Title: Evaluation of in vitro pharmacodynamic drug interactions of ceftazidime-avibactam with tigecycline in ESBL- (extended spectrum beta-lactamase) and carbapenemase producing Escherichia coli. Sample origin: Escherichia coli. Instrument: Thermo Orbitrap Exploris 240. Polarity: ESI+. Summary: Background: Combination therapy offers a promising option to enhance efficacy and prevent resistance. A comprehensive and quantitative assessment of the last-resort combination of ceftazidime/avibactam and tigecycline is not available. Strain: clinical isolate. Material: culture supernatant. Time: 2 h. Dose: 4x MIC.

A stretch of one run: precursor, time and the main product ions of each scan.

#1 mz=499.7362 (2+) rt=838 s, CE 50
{"peakList": [[132.1858, 140], [170.5211, 150], [183.8244, 197], [228.4176, 1000], [791.3079, 156]]}

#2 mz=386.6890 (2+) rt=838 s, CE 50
{"peakList": [[86.0601, 201], [89.0201, 64], [108.5238, 59], [111.1087, 67], [112.0872, 75], [163.1459, 62], [228.4178, 1000], [393.0843, 59]]}

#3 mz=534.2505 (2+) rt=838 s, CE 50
{"peakList": [[121.9849, 65], [128.9083, 69], [159.1372, 68], [183.4313, 68], [203.2897, 74], [228.4179, 1000], [922.4361, 80]]}

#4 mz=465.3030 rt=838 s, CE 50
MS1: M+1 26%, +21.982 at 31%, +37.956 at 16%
{"peakList": [[69.8894, 327], [70.0653, 544], [86.0601, 1000], [423.4486, 330]]}

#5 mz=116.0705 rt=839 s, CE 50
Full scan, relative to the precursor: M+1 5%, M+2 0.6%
{"peakList": [[70.0651, 1000], [116.0706, 206]]}

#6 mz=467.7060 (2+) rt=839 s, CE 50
{"peakList": [[100.1215, 111], [124.0394, 316], [134.0773, 115], [139.9253, 104], [158.6950, 100], [183.1483, 115], [228.4174, 1000], [251.3006, 142], [323.0853, 109], [727.9878, 132]]}

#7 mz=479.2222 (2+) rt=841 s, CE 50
{"peakList": [[155.6084, 172], [228.4095, 1000], [228.4409, 334], [290.7891, 155], [493.9640, 178]]}

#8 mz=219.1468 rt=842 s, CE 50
{"peakList": [[56.0494, 45], [60.0443, 25], [74.0599, 31], [84.0807, 1000], [85.0840, 984], [86.0964, 23], [129.1022, 30], [130.1060, 50], [131.0901, 24], [148.1169, 24], [202.1265, 71]]}

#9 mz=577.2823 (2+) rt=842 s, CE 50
{"peakList": [[128.1070, 86], [129.1026, 463], [130.0864, 296], [147.1122, 328], [148.9548, 64], [173.1285, 305], [201.1249, 76], [228.3980, 512], [228.4308, 1000], [244.1294, 115], [245.1133, 87], [262.1401, 490], [360.1417, 103], [377.1664, 351]]}

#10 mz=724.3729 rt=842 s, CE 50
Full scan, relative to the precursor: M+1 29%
{"peakList": [[112.0871, 265], [127.0867, 231], [147.0768, 104], [169.1094, 220], [184.0564, 88], [197.1026, 104], [244.1305, 110], [284.9743, 82], [511.2543, 176], [547.8423, 85], [707.3470, 269], [724.3697, 1000]]}

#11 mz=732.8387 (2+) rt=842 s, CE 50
{"peakList": [[169.0710, 217], [182.5130, 212], [228.4075, 1000], [228.4380, 315], [973.4724, 267]]}

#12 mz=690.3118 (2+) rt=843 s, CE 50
{"peakList": [[143.0819, 607], [155.0812, 232], [169.1817, 203], [171.0764, 395], [187.1074, 1000], [210.1034, 182], [228.4286, 443], [315.1773, 275], [357.1763, 429], [454.2311, 709], [623.4158, 278], [628.2698, 445], [725.2815, 224], [756.3232, 329], [798.3342, 482], [926.4111, 262]]}

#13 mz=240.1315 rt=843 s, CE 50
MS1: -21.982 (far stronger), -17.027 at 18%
{"peakList": [[70.0651, 717], [84.0808, 1000], [107.1060, 522], [125.1479, 617], [134.9557, 611], [151.0855, 663], [240.1336, 888]]}

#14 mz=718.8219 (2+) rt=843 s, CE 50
{"peakList": [[171.0753, 187], [228.4184, 1000], [235.5271, 125], [258.7454, 131], [1103.4238, 135]]}

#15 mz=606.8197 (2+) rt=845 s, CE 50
{"peakList": [[129.1021, 340], [130.0865, 452], [143.0812, 381], [171.0769, 798], [228.4020, 575], [231.7570, 288], [247.2953, 298], [290.7144, 255], [734.5935, 325], [797.4255, 1000]]}

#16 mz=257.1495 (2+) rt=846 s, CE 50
{"peakList": [[69.2935, 41], [70.0651, 378], [84.0807, 1000], [86.0964, 79], [98.0600, 531], [98.0964, 845], [101.1070, 50], [110.0712, 458], [112.0764, 78], [112.1122, 91], [126.0552, 118], [129.1026, 154], [139.0864, 328], [162.8477, 49], [168.0897, 69], [195.1487, 94], [211.1439, 62], [223.1444, 463], [228.4075, 304], [240.1694, 70], [414.4830, 44], [490.6076, 50]]}

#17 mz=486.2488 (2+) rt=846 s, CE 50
{"peakList": [[129.1026, 1000], [145.1558, 350], [173.0557, 593], [228.4229, 775], [331.2074, 579], [364.7047, 508], [446.2302, 424], [567.5823, 422]]}

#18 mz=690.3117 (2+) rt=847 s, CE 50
{"peakList": [[181.2523, 87], [187.1079, 295], [228.4021, 1000], [228.4345, 877], [454.2322, 136], [614.9799, 86], [674.8656, 94], [798.3257, 88]]}

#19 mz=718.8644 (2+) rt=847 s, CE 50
{"peakList": [[156.8768, 92], [171.0768, 297], [187.1077, 202], [228.4179, 1000], [400.0915, 93], [625.2896, 96], [718.8721, 761], [720.4520, 109], [985.2618, 102], [1295.5729, 114]]}

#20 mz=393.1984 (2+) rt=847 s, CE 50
{"peakList": [[84.0807, 592], [86.0601, 357], [108.2272, 68], [125.0704, 79], [129.1032, 181], [130.0855, 112], [137.0048, 79], [147.1127, 89], [153.0663, 112], [195.0765, 222], [206.1371, 74], [228.4046, 1000], [228.4371, 538], [254.1225, 78], [262.3034, 76], [311.1394, 83], [314.5214, 83], [370.1844, 119], [462.0330, 74], [562.9758, 75], [568.2488, 132], [571.0261, 68]]}

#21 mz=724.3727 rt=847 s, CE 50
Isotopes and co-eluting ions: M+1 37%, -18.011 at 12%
{"peakList": [[112.0871, 445], [127.0870, 397], [155.0819, 188], [169.1088, 472], [242.0587, 167], [244.1273, 240], [336.1124, 148], [511.2474, 305], [641.8265, 158], [707.3489, 296], [724.3691, 1000]]}

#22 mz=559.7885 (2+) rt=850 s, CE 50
{"peakList": [[169.1083, 250], [228.4058, 1000], [228.4366, 367], [264.4680, 196], [406.1554, 230], [425.1494, 208], [559.7953, 250], [995.0177, 205], [1015.5792, 214]]}

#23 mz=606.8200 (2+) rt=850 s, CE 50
{"peakList": [[129.1022, 396], [130.0875, 401], [143.0819, 562], [151.1243, 315], [171.0761, 594], [228.4006, 737], [228.4331, 1000], [310.3631, 245], [388.2208, 459], [460.2277, 305], [797.4299, 606]]}

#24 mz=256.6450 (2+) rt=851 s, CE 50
{"peakList": [[70.0652, 164], [72.0808, 57], [83.0606, 109], [84.0806, 1000], [85.0646, 51], [85.0840, 49], [86.0964, 103], [95.0607, 51], [98.0602, 305], [98.0961, 275], [101.2006, 48], [110.0713, 854], [112.0758, 92], [126.0548, 75], [129.1023, 121], [130.0870, 103], [139.0868, 103], [178.1344, 120], [211.1445, 114], [223.1476, 155], [228.4182, 378], [506.9564, 48]]}

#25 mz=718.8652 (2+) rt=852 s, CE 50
{"peakList": [[171.0762, 189], [174.9376, 38], [187.1071, 230], [197.1047, 50], [228.4081, 71], [228.4316, 58], [277.9239, 39], [337.6467, 47], [342.0720, 44], [357.1755, 80], [484.2530, 54], [625.2998, 159], [633.8157, 76], [683.3494, 176], [718.8664, 1000], [1063.5082, 90], [1249.5928, 53]]}

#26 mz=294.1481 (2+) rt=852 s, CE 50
{"peakList": [[70.0652, 71], [84.0807, 1000], [121.1987, 82], [129.1023, 291], [130.0867, 79], [166.1044, 72], [204.3684, 70], [228.4080, 309], [228.4397, 106], [275.3139, 69], [328.2861, 64], [540.6774, 78]]}

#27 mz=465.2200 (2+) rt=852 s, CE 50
{"peakList": [[112.5747, 222], [143.0817, 653], [149.1802, 223], [171.0764, 678], [228.4053, 1000], [228.4359, 429], [335.1524, 249], [388.2188, 248], [391.5826, 211], [438.0843, 217]]}

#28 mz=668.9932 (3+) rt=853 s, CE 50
{"peakList": [[171.0764, 270], [228.3408, 224], [228.3867, 578], [228.4057, 1000], [228.4529, 508], [229.4868, 238], [331.5420, 240], [363.8344, 217], [388.4207, 222], [624.3286, 296], [647.6613, 975], [647.9960, 783], [1048.6343, 250], [1140.5972, 243], [1228.1451, 241], [1654.2188, 239], [1720.1289, 241]]}

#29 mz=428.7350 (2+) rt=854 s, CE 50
{"peakList": [[103.3317, 268], [127.0866, 331], [129.1025, 897], [159.9601, 260], [228.4100, 1000], [228.4350, 307], [331.2100, 725], [364.7063, 347], [446.2317, 490], [631.3555, 494]]}

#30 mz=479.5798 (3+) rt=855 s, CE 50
{"peakList": [[154.9678, 85], [181.2519, 108], [228.4176, 1000], [272.2499, 108]]}

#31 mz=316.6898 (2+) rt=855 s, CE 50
{"peakList": [[69.0697, 193], [70.0651, 195], [71.8738, 148], [72.0808, 293], [74.0599, 244], [84.0808, 1000], [86.0965, 234], [103.2899, 122], [129.1019, 304], [130.0855, 149], [228.3998, 350], [228.4311, 618]]}

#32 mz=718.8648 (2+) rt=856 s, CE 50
{"peakList": [[171.0758, 177], [187.1082, 158], [197.1025, 48], [197.6866, 37], [219.3623, 43], [228.3959, 108], [228.4276, 395], [244.1265, 41], [286.1382, 38], [357.1772, 106], [419.3869, 36], [526.7817, 56], [625.2991, 172], [625.8118, 62], [633.8119, 65], [683.3483, 88], [683.8447, 48], [718.8666, 1000], [1035.5311, 64], [1063.5170, 58], [1249.5750, 86]]}

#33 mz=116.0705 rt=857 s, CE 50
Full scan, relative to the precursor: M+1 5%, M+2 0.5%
{"peakList": [[70.0651, 1000], [116.0706, 219]]}

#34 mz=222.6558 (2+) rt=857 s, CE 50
{"peakList": [[59.9526, 47], [60.0556, 243], [70.0651, 1000], [86.0965, 133], [116.0707, 68], [137.5676, 51], [175.1190, 163], [201.7143, 49], [228.3943, 95], [228.4251, 755], [230.8458, 52], [288.2032, 94]]}

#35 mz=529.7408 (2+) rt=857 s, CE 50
{"peakList": [[129.1027, 1000], [143.0817, 396], [203.1021, 602], [228.4233, 578], [248.7122, 342], [302.2432, 307], [531.8893, 313], [594.4215, 331]]}

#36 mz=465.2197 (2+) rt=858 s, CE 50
{"peakList": [[100.5974, 216], [100.7001, 193], [121.2927, 199], [129.1020, 243], [143.0814, 404], [171.0767, 351], [228.4174, 1000], [350.3971, 209]]}

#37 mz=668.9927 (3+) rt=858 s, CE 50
{"peakList": [[187.1082, 281], [192.1135, 107], [197.1032, 141], [228.4172, 1000], [333.1620, 149], [357.1770, 161], [427.3986, 115], [647.6636, 747], [647.9955, 748], [648.3281, 526], [869.9417, 156]]}

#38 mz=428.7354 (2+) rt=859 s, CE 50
{"peakList": [[95.8669, 162], [101.0711, 420], [117.1845, 169], [129.1027, 530], [139.7591, 181], [146.8115, 165], [157.2247, 156], [165.9585, 177], [175.1190, 248], [228.4055, 1000], [228.4380, 480], [233.2061, 168], [331.2090, 185], [797.4071, 178]]}

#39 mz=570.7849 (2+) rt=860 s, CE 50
{"peakList": [[127.0871, 122], [129.1024, 1000], [130.0861, 117], [141.7790, 116], [145.8274, 130], [146.8584, 119], [155.0824, 137], [207.0092, 112], [228.4020, 387], [228.4422, 207], [228.4569, 187], [469.2786, 147], [707.0996, 122], [769.3904, 201]]}

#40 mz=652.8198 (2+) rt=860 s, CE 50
{"peakList": [[169.1082, 213], [180.9985, 166], [228.4064, 772], [652.8182, 1000], [758.3726, 412], [1042.4358, 224]]}

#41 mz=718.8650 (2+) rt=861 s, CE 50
{"peakList": [[151.5217, 76], [171.0768, 121], [187.1081, 260], [228.4186, 527], [280.3620, 86], [319.5438, 88], [349.5122, 86], [351.2636, 81], [357.1754, 166], [516.4434, 88], [625.3035, 208], [625.8063, 138], [718.8662, 1000], [1063.5172, 128], [1249.6005, 132]]}

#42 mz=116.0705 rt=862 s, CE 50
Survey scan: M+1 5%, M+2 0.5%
{"peakList": [[70.0650, 1000], [116.0705, 214]]}

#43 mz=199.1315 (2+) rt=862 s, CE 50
{"peakList": [[56.0495, 94], [67.0543, 31], [70.0288, 99], [70.0651, 37], [83.0606, 24], [84.0443, 60], [84.0807, 1000], [85.0841, 67], [86.0962, 131], [94.8389, 22], [95.0606, 39], [110.0712, 486], [111.0746, 27], [116.0341, 133], [156.0766, 368], [157.0798, 49], [183.1137, 24], [228.4097, 364], [228.4399, 58], [269.1620, 30]]}

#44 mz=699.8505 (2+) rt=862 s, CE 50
{"peakList": [[147.1123, 216], [171.0768, 339], [228.4257, 1000], [247.3043, 140], [388.2195, 323], [983.4922, 398], [1011.4861, 257], [1216.0250, 168]]}

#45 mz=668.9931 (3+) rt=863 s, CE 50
{"peakList": [[155.0824, 170], [171.0759, 149], [187.1081, 255], [195.3362, 78], [201.3321, 90], [228.4067, 447], [228.4379, 142], [229.4169, 87], [250.3240, 82], [294.1554, 144], [326.1679, 85], [349.9568, 92], [623.9844, 111], [647.6590, 1000], [647.9919, 554], [648.3360, 168], [668.9955, 129], [784.3851, 144], [1457.1741, 95]]}

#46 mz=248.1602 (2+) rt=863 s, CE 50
{"peakList": [[56.0497, 68], [59.4064, 23], [70.0652, 103], [74.0600, 314], [84.0807, 1000], [94.3162, 22], [100.0031, 30], [110.0720, 26], [116.3409, 26], [129.1022, 184], [130.0863, 235], [147.1128, 175], [228.4089, 74], [248.1623, 38], [304.9731, 22], [330.0252, 22], [331.7919, 22]]}

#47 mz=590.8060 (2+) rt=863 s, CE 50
{"peakList": [[180.3350, 149], [205.0206, 153], [228.4172, 1000], [384.2998, 144], [590.8098, 246], [712.3430, 154]]}

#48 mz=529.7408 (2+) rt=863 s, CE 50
{"peakList": [[129.1026, 186], [228.4010, 832], [228.4333, 1000], [288.0018, 121], [288.0410, 147], [578.8713, 116]]}

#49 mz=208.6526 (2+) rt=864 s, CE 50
{"peakList": [[51.1467, 52], [55.9742, 46], [60.0554, 74], [67.0542, 61], [69.0697, 48], [70.0650, 1000], [84.0444, 119], [84.0807, 777], [86.0964, 156], [112.0873, 145], [129.1028, 61], [130.0866, 72], [138.1279, 73], [157.1094, 59], [180.3523, 49], [181.0972, 74], [183.1486, 48], [225.1707, 59], [228.4098, 416], [228.4402, 55], [260.0921, 56], [315.4901, 48]]}

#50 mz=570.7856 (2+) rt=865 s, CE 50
{"peakList": [[127.0864, 138], [129.1022, 877], [134.3945, 137], [139.6403, 144], [155.0818, 161], [200.4274, 142], [228.4269, 1000], [526.2960, 170], [769.3956, 305], [910.9177, 179], [932.6341, 144]]}

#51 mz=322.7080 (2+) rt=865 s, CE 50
{"peakList": [[70.0651, 145], [72.0808, 103], [79.9921, 48], [84.0446, 71], [84.0807, 1000], [84.8545, 44], [86.0963, 190], [116.0715, 48], [129.1025, 85], [135.0390, 44], [175.1182, 110], [179.4956, 45], [228.4244, 99], [229.1175, 46], [516.3164, 120]]}

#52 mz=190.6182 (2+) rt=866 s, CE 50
{"peakList": [[56.0493, 92], [67.0541, 31], [69.0698, 33], [84.0807, 1000], [86.0966, 53], [95.0605, 41], [110.0712, 586], [156.0766, 342], [228.4010, 124], [228.4330, 153]]}

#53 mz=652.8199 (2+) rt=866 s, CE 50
{"peakList": [[141.0657, 203], [158.2082, 134], [159.0768, 166], [169.1072, 152], [171.0768, 224], [210.3118, 135], [228.4200, 308], [287.5157, 139], [652.8181, 1000], [758.3790, 204]]}

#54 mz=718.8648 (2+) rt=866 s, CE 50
{"peakList": [[151.9928, 99], [171.0766, 115], [187.1075, 168], [228.4176, 1000], [266.5479, 108], [297.5597, 95], [322.1142, 100], [361.9677, 94], [382.1334, 103], [440.3688, 102], [718.8665, 324], [850.9050, 105], [1413.0460, 115]]}

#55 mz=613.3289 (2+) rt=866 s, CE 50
{"peakList": [[129.1029, 132], [166.0601, 136], [167.0921, 158], [195.0882, 282], [218.7253, 88], [222.0877, 133], [228.3971, 309], [228.4290, 1000], [237.7321, 83], [239.1140, 556], [262.1396, 139], [344.0766, 83], [349.9819, 77], [352.1944, 157], [355.0573, 80], [375.2222, 165], [613.3331, 145], [961.1595, 98]]}

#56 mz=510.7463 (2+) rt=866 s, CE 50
{"peakList": [[115.0859, 134], [120.0811, 226], [123.3582, 143], [228.4237, 1000], [521.8913, 183]]}

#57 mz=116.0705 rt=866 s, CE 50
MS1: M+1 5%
{"peakList": [[70.0650, 1000], [116.0705, 240]]}

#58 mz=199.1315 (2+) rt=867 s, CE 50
{"peakList": [[56.0494, 69], [67.0541, 39], [70.0287, 88], [83.0604, 31], [84.0444, 45], [84.0807, 1000], [86.0964, 84], [95.0603, 48], [110.0712, 512], [116.0342, 129], [156.0766, 428], [251.1500, 21], [269.1599, 25]]}

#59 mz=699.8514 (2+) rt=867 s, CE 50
{"peakList": [[147.1126, 138], [171.0765, 258], [228.4242, 1000], [300.1195, 170], [388.2179, 311], [482.1116, 125], [699.8462, 145], [983.4963, 499], [984.5054, 123], [1011.4850, 225]]}

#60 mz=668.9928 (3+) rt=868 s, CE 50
{"peakList": [[152.0824, 129], [183.9235, 120], [187.1072, 300], [228.4116, 303], [250.9486, 129], [285.1401, 131], [302.5334, 123], [305.3433, 113], [373.2452, 154], [602.3131, 243], [647.6561, 718], [647.9973, 1000], [648.3397, 217], [668.9874, 196], [686.0522, 144]]}

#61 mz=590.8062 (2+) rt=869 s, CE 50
{"peakList": [[127.0865, 641], [129.1027, 763], [222.5390, 382], [228.4111, 1000], [564.0901, 501], [590.8143, 528], [712.3417, 570], [852.4437, 644], [937.4595, 503]]}

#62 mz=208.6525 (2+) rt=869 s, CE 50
{"peakList": [[56.0495, 38], [60.0556, 104], [67.0542, 49], [69.0698, 71], [70.0650, 932], [84.0444, 49], [84.0807, 1000], [85.0651, 59], [86.0965, 189], [98.0606, 44], [112.0868, 202], [129.1022, 114], [130.0863, 120], [157.1088, 126], [174.1355, 46], [181.0976, 46], [183.1487, 74], [225.1713, 73], [228.4125, 43], [242.1983, 97], [270.1929, 45], [288.2019, 33]]}

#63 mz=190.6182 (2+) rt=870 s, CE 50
{"peakList": [[56.0494, 71], [67.0542, 20], [84.0807, 1000], [86.0964, 72], [95.0606, 34], [110.0712, 453], [156.0768, 436], [166.0607, 21], [228.4196, 34], [251.1519, 21], [269.1605, 46]]}
